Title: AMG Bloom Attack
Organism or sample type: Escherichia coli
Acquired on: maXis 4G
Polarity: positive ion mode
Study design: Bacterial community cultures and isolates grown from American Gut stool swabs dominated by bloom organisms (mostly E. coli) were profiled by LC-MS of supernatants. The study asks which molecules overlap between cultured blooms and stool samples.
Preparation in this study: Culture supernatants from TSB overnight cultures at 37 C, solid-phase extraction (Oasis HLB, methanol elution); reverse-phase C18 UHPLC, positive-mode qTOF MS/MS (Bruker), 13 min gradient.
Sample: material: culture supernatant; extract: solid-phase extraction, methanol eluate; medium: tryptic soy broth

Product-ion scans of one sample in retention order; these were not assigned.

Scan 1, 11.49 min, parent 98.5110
moz = np.array([77.9935, 86.0039, 86.9491, 87.0030, 90.9464, 96.0076, 96.0796])
i = np.array([5, 9, 5, 52, 5, 100, 5])

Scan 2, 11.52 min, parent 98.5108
moz = np.array([77.9938, 87.0034, 90.9479, 96.0088])
i = np.array([10, 100, 12, 51])

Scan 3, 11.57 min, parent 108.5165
moz = np.array([78.9983, 86.0060, 86.9904, 87.0045, 96.0077, 99.0102])
i = np.array([4, 13, 8, 25, 100, 6])

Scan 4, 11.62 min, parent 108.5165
moz = np.array([86.0035, 87.0032, 88.0025, 90.9024, 95.0091, 96.0086, 97.0086, 105.0142, 106.0168, 106.9598])
i = np.array([15, 100, 16, 10, 6, 75, 10, 40, 10, 8])

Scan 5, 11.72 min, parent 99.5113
moz = np.array([88.0033, 88.9986, 97.0085, 98.0078])
i = np.array([11, 10, 100, 11])

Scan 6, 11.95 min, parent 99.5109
moz = np.array([88.0025, 92.9401, 93.0023, 97.0084, 98.0058])
i = np.array([56, 8, 7, 100, 6])

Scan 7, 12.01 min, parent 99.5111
moz = np.array([88.0021, 89.0013, 96.0071, 97.0084, 98.0059])
i = np.array([22, 13, 5, 100, 16])

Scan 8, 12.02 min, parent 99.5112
moz = np.array([74.9381, 79.0003, 87.9844, 88.0025, 96.0097, 96.9631, 97.0085, 97.0812, 98.0012])
i = np.array([5, 7, 14, 39, 5, 5, 100, 8, 12])

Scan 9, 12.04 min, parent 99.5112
moz = np.array([78.9969, 88.0027, 88.9889, 89.0039, 89.0209, 96.0085, 97.0091, 98.0060])
i = np.array([21, 35, 6, 9, 6, 12, 100, 12])

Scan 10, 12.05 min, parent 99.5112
moz = np.array([78.9989, 88.0016, 89.9489, 89.9997, 93.0039, 94.9424, 96.0102, 97.0089, 98.0039])
i = np.array([6, 17, 6, 7, 6, 4, 23, 100, 30])

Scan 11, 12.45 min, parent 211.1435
moz = np.array([84.9588, 86.0912, 114.0880, 124.0926, 127.0875, 137.0292, 143.9700, 162.0089, 185.1097, 208.9236])
i = np.array([37, 100, 83, 62, 63, 52, 40, 48, 40, 46])

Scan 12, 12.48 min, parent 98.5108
moz = np.array([86.0062, 87.0029, 90.9458, 92.9824, 96.0068])
i = np.array([6, 100, 6, 10, 74])

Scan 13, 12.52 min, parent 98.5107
moz = np.array([77.9979, 87.0032, 96.0075])
i = np.array([5, 100, 62])

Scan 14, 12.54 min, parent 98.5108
moz = np.array([77.9947, 86.0057, 87.0032, 87.0363, 96.0080, 97.0101])
i = np.array([6, 10, 96, 7, 100, 9])

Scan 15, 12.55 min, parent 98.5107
moz = np.array([77.9936, 87.0032, 90.9538, 96.0074])
i = np.array([11, 88, 6, 100])

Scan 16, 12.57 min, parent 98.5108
moz = np.array([86.0057, 87.0026, 96.0079, 96.0328, 97.0083])
i = np.array([9, 65, 100, 4, 6])

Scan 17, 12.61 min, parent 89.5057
moz = np.array([87.0026])
i = np.array([100])

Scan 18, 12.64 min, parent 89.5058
moz = np.array([77.9981, 86.0049, 87.0032])
i = np.array([4, 7, 100])

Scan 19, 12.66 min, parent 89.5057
moz = np.array([86.0050, 87.0026])
i = np.array([10, 100])

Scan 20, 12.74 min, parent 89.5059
moz = np.array([86.0028, 87.0028])
i = np.array([5, 100])

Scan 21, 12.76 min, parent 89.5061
moz = np.array([77.9980, 86.0048, 87.0026])
i = np.array([9, 6, 100])

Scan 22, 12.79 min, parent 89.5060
moz = np.array([77.9981, 86.0049, 87.0027])
i = np.array([5, 8, 100])

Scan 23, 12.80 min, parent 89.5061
moz = np.array([77.9976, 86.0048, 87.0026, 88.0031])
i = np.array([10, 11, 100, 5])

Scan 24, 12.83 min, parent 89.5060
moz = np.array([77.0121, 77.9964, 81.9359, 86.0070, 87.0024])
i = np.array([8, 22, 5, 20, 100])

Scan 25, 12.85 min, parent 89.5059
moz = np.array([77.9971, 87.0036])
i = np.array([8, 100])

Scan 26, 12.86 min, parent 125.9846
moz = np.array([83.9313, 84.9576, 99.9454, 102.9385, 102.9689, 107.0152, 109.9568, 116.9617])
i = np.array([11, 100, 11, 8, 35, 12, 12, 14])

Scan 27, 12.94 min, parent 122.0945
moz = np.array([90.9425, 105.0674, 106.9347, 108.9564, 113.9623, 117.9550, 119.0188, 122.0942])
i = np.array([14, 100, 9, 10, 6, 10, 17, 41])
